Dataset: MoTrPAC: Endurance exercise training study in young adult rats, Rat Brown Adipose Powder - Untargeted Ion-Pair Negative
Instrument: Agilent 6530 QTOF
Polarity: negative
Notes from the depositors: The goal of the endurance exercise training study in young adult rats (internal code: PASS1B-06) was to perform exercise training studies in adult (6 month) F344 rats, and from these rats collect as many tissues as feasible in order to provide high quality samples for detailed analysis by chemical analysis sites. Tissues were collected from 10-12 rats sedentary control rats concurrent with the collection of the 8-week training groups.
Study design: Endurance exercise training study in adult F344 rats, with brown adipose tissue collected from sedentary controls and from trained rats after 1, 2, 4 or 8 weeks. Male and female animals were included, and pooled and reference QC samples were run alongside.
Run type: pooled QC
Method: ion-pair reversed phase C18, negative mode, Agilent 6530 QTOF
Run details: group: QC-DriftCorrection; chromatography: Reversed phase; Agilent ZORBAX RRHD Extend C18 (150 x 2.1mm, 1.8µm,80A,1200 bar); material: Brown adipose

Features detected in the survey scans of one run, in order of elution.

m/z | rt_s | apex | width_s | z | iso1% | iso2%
524.010 | 415 | 1.8e3 | 7 | - | - | -
448.017 | 416 | 4.9e3 | 8 | - | - | -
508.028 | 416 | 3.8e3 | 9 | - | - | -
413.036 | 416 | 3.7e3 | 7 | - | - | -
360.014 | 416 | 3.2e3 | 6 | - | - | -
191.020 | 416 | 3.1e3 | 5 | - | - | -
383.979 | 416 | 3.0e3 | 8 | - | - | -
301.967 | 416 | 2.8e3 | 8 | - | - | -
544.033 | 416 | 2.0e3 | 8 | - | - | -
440.052 | 417 | 5.8e3 | 5 | - | - | -
382.050 | 417 | 2.6e3 | 12 | - | - | -
366.023 | 417 | 2.3e3 | 5 | - | - | -
250.995 | 417 | 2.2e3 | 5 | - | - | -
385.025 | 417 | 1.9e3 | 8 | - | - | -
494.044 | 417 | 1.9e3 | 19 | - | - | -
462.032 | 418 | 4.5e3 | 6 | - | - | -
460.133 | 418 | 2.3e3 | 4 | - | - | -
456.016 | 418 | 2.2e3 | 4 | - | - | -
198.918 | 418 | 1.9e3 | 15 | - | - | -
290.960 | 419 | 4.9e3 | 10 | - | - | -
310.101 | 419 | 3.9e3 | 6 | - | - | -
110.985 | 419 | 3.7e3 | 7 | - | - | -
304.981 | 419 | 3.5e3 | 7 | - | - | -
446.096 | 419 | 2.8e3 | 6 | - | - | -
255.984 | 419 | 2.2e3 | 18 | - | - | -
296.973 | 420 | 2.2e3 | 10 | - | - | -
378.977 | 420 | 2.2e3 | 11 | - | - | -
423.028 | 421 | 8.2e3 | 13 | - | - | -
372.960 | 421 | 3.9e3 | 9 | - | - | -
454.962 | 421 | 3.3e3 | 11 | - | - | -
390.930 | 421 | 2.0e3 | 13 | - | - | -
424.937 | 421 | 2.0e3 | 5 | - | - | -
456.994 | 422 | 2.8e3 | 13 | - | - | -
99.926 | 422 | 2.4e3 | 17 | - | - | -
520.995 | 422 | 2.4e3 | 5 | - | - | -
350.108 | 422 | 2.4e3 | 4 | - | - | -
536.958 | 422 | 1.9e3 | 5 | - | - | -
229.012 | 423 | 4.4e3 | 11 | - | - | -
432.981 | 423 | 4.1e3 | 11 | - | - | -
100.934 | 423 | 3.3e3 | 10 | - | - | -
282.958 | 423 | 3.1e3 | 9 | - | - | -
514.981 | 423 | 2.8e3 | 13 | - | - | -
117.929 | 423 | 1.9e3 | 17 | - | - | -
460.978 | 423 | 1.8e3 | 12 | - | - | -
480.985 | 424 | 4.5e3 | 11 | - | - | -
358.946 | 424 | 3.8e3 | 11 | - | - | -
432.979 | 424 | 3.8e3 | 12 | - | - | -
416.981 | 424 | 3.1e3 | 14 | - | - | -
356.993 | 424 | 2.9e3 | 17 | - | - | -
392.966 | 424 | 2.8e3 | 16 | - | - | -
516.954 | 424 | 2.8e3 | 11 | - | - | -
408.980 | 424 | 2.4e3 | 8 | - | - | -
134.895 | 424 | 2.1e3 | 14 | - | - | -
242.965 | 424 | 1.9e3 | 10 | - | - | -
347.011 | 425 | 2.8e3 | 10 | - | - | -
438.994 | 425 | 2.5e3 | 11 | - | - | -
311.014 | 425 | 2.2e3 | 9 | - | - | -
476.956 | 425 | 2.2e3 | 6 | - | - | -
388.939 | 425 | 1.8e3 | 15 | - | - | -
313.989 | 425 | 1.8e3 | 8 | - | - | -
463.011 | 426 | 6.5e3 | 10 | - | - | -
398.981 | 426 | 5.7e3 | 11 | - | - | -
387.025 | 426 | 4.7e3 | 8 | - | - | -
316.978 | 426 | 3.8e3 | 16 | - | - | -
440.965 | 426 | 3.5e3 | 11 | 1 | 37 | 28
556.970 | 426 | 2.7e3 | 9 | - | - | -
243.027 | 426 | 2.7e3 | 6 | - | - | -
598.957 | 426 | 2.3e3 | 11 | - | - | -
61.989 | 427 | 8.6e3 | 14 | - | - | -
505.000 | 427 | 7.0e3 | 10 | 1 | 20 | -
498.984 | 427 | 4.7e3 | 14 | - | - | -
276.941 | 427 | 4.3e3 | 13 | - | - | -
305.022 | 427 | 4.1e3 | 12 | - | - | -
474.969 | 427 | 3.3e3 | 13 | - | - | -
587.002 | 427 | 3.2e3 | 8 | - | - | -
580.987 | 427 | 3.2e3 | 12 | - | - | -
469.029 | 427 | 2.9e3 | 9 | - | - | -
482.981 | 427 | 2.8e3 | 12 | - | - | -
400.977 | 427 | 2.8e3 | 10 | - | - | -
714.167 | 427 | 2.7e3 | 7 | - | - | -
143.991 | 427 | 2.6e3 | 9 | - | - | -
219.978 | 427 | 2.6e3 | 11 | - | - | -
434.951 | 427 | 2.5e3 | 10 | - | - | -
334.977 | 427 | 2.0e3 | 13 | - | - | -
368.153 | 427 | 1.9e3 | 13 | - | - | -
458.922 | 427 | 1.9e3 | 10 | - | - | -
622.971 | 427 | 1.8e3 | 7 | - | - | -
422.997 | 428 | 9.7e3 | 11 | - | - | -
234.976 | 428 | 9.2e3 | 15 | - | - | -
340.995 | 428 | 7.8e3 | 10 | - | - | -
119.947 | 428 | 3.2e3 | 12 | - | - | -
518.951 | 428 | 2.0e3 | 11 | - | - | -
1086.137 | 429 | 4.3e3 | 12 | - | - | -
856.096 | 429 | 4.0e3 | 4 | - | - | -
1108.119 | 429 | 3.2e3 | 5 | - | - | -
178.017 | 429 | 3.1e3 | 6 | - | - | -
270.933 | 429 | 3.0e3 | 10 | - | - | -
802.025 | 429 | 3.0e3 | 4 | - | - | -
328.936 | 429 | 2.6e3 | 6 | - | - | -
892.120 | 430 | 6.8e3 | 8 | 1 | 48 | 17
774.096 | 430 | 5.3e3 | 10 | - | - | -
726.042 | 430 | 4.6e3 | 6 | - | - | -
906.136 | 430 | 3.4e3 | 5 | - | - | -
832.100 | 430 | 2.4e3 | 7 | - | - | -
963.098 | 430 | 2.1e3 | 9 | - | - | -
800.026 | 430 | 2.1e3 | 5 | - | - | -
577.033 | 430 | 1.8e3 | 11 | - | - | -
963.154 | 432 | 2.7e3 | 8 | - | - | -
408.012 | 433 | 3.1e3 | 8 | - | - | -
99.117 | 433 | 2.7e3 | 5 | - | - | -
620.052 | 433 | 1.9e3 | 9 | - | - | -
835.119 | 434 | 5.9e3 | 10 | - | - | -
943.625 | 434 | 2.5e3 | 8 | - | - | -
960.592 | 434 | 2.0e3 | 7 | 2 | 61 | -
1015.639 | 435 | 8.5e3 | 5 | 2 | 71 | -
982.152 | 435 | 8.2e3 | 10 | 1 | 43 | 13
576.031 | 435 | 8.2e3 | 10 | - | - | -
698.078 | 435 | 7.9e3 | 10 | 1 | 28 | 51
1012.631 | 435 | 7.7e3 | 9 | 2 | 87 | -
319.044 | 435 | 7.3e3 | 12 | - | - | -
922.131 | 435 | 4.0e3 | 11 | 1 | 37 | -
673.092 | 435 | 3.7e3 | 9 | 2 | 77 | -
578.026 | 435 | 3.3e3 | 9 | - | - | -
559.028 | 435 | 3.2e3 | 9 | 2 | 47 | -
820.091 | 435 | 3.1e3 | 10 | - | - | -
1023.622 | 435 | 2.6e3 | 9 | 2 | 95 | -
951.606 | 435 | 1.9e3 | 7 | 2 | 76 | -
787.116 | 435 | 1.8e3 | 9 | - | - | -
782.060 | 436 | 9.6e3 | 6 | 1 | 23 | -
720.054 | 436 | 9.5e3 | 6 | 1 | 26 | 36
638.025 | 436 | 7.0e3 | 11 | 1 | 32 | -
954.615 | 436 | 5.0e3 | 6 | 2 | 86 | -
802.031 | 436 | 3.7e3 | 4 | - | - | -
603.049 | 436 | 3.5e3 | 11 | - | - | -
655.995 | 436 | 2.7e3 | 11 | - | - | -
730.087 | 436 | 2.6e3 | 7 | - | - | -
1065.126 | 436 | 2.6e3 | 6 | - | - | -
804.046 | 436 | 2.5e3 | 6 | - | - | -
962.598 | 436 | 2.4e3 | 9 | - | - | -
826.107 | 436 | 2.3e3 | 5 | - | - | -
196.029 | 436 | 2.1e3 | 4 | - | - | -
842.074 | 436 | 2.0e3 | 7 | - | - | -
119.947 | 437 | 2.7e3 | 4 | - | - | -
793.171 | 437 | 2.5e3 | 12 | - | - | -
798.026 | 437 | 1.9e3 | 5 | - | - | -
944.116 | 437 | 1.9e3 | 17 | - | - | -
516.958 | 439 | 2.2e3 | 6 | - | - | -
1007.135 | 440 | 9.9e3 | 7 | 1 | 39 | 15
219.978 | 440 | 4.6e3 | 12 | - | - | -
1023.101 | 440 | 2.0e3 | 6 | - | - | -
407.022 | 441 | 6.2e3 | 7 | 1 | 26 | -
645.095 | 441 | 5.3e3 | 6 | 1 | 24 | -
143.991 | 441 | 4.4e3 | 13 | - | - | -
385.038 | 441 | 2.5e3 | 8 | - | - | -
301.980 | 441 | 2.4e3 | 13 | - | - | -
667.080 | 441 | 1.8e3 | 5 | - | - | -
404.047 | 442 | 7.1e3 | 9 | - | - | -
426.028 | 442 | 5.3e3 | 9 | - | - | -
383.983 | 442 | 2.8e3 | 12 | - | - | -
425.972 | 442 | 2.8e3 | 12 | - | - | -
420.017 | 442 | 2.6e3 | 10 | - | - | -
368.152 | 442 | 2.1e3 | 12 | - | - | -
502.015 | 442 | 2.0e3 | 8 | - | - | -
421.970 | 443 | 3.5e3 | 8 | - | - | -
344.025 | 443 | 3.1e3 | 9 | - | - | -
507.975 | 443 | 2.4e3 | 10 | - | - | -
356.992 | 443 | 2.1e3 | 12 | - | - | -
343.969 | 443 | 2.1e3 | 11 | - | - | -
505.000 | 444 | 9.1e3 | 9 | 1 | 15 | -
259.022 | 444 | 3.7e3 | 9 | - | - | -
522.969 | 444 | 3.6e3 | 10 | - | - | -
282.958 | 444 | 3.1e3 | 8 | - | - | -
119.947 | 444 | 2.6e3 | 8 | - | - | -
334.978 | 444 | 2.6e3 | 15 | - | - | -
343.997 | 444 | 2.4e3 | 12 | - | - | -
680.962 | 444 | 2.3e3 | 10 | - | - | -
538.997 | 444 | 2.2e3 | 29 | - | - | -
438.985 | 444 | 1.9e3 | 11 | - | - | -
318.976 | 444 | 1.9e3 | 22 | - | - | -
498.984 | 445 | 5.0e3 | 14 | 1 | 26 | -
358.949 | 445 | 3.8e3 | 11 | - | - | -
440.966 | 445 | 3.8e3 | 14 | - | - | -
400.980 | 445 | 3.5e3 | 9 | - | - | -
522.964 | 445 | 2.9e3 | 10 | - | - | -
545.014 | 445 | 2.8e3 | 9 | - | - | -
540.965 | 445 | 2.8e3 | 9 | 1 | 41 | -
558.955 | 445 | 1.9e3 | 8 | - | - | -
340.995 | 446 | 6.9e3 | 8 | - | - | -
305.023 | 446 | 5.2e3 | 10 | - | - | -
516.955 | 446 | 4.1e3 | 9 | 1 | 30 | -
100.934 | 446 | 4.1e3 | 9 | - | - | -
587.002 | 446 | 3.9e3 | 9 | - | - | -
434.950 | 446 | 3.1e3 | 9 | 1 | 32 | 60
176.988 | 446 | 2.7e3 | 10 | - | - | -
364.960 | 446 | 2.6e3 | 5 | - | - | -
463.012 | 447 | 6.9e3 | 13 | - | - | -
480.986 | 447 | 5.3e3 | 12 | 1 | 25 | 54
580.985 | 447 | 3.2e3 | 10 | 1 | 32 | -
171.987 | 447 | 3.1e3 | 8 | - | - | -
442.966 | 447 | 2.6e3 | 11 | - | - | -
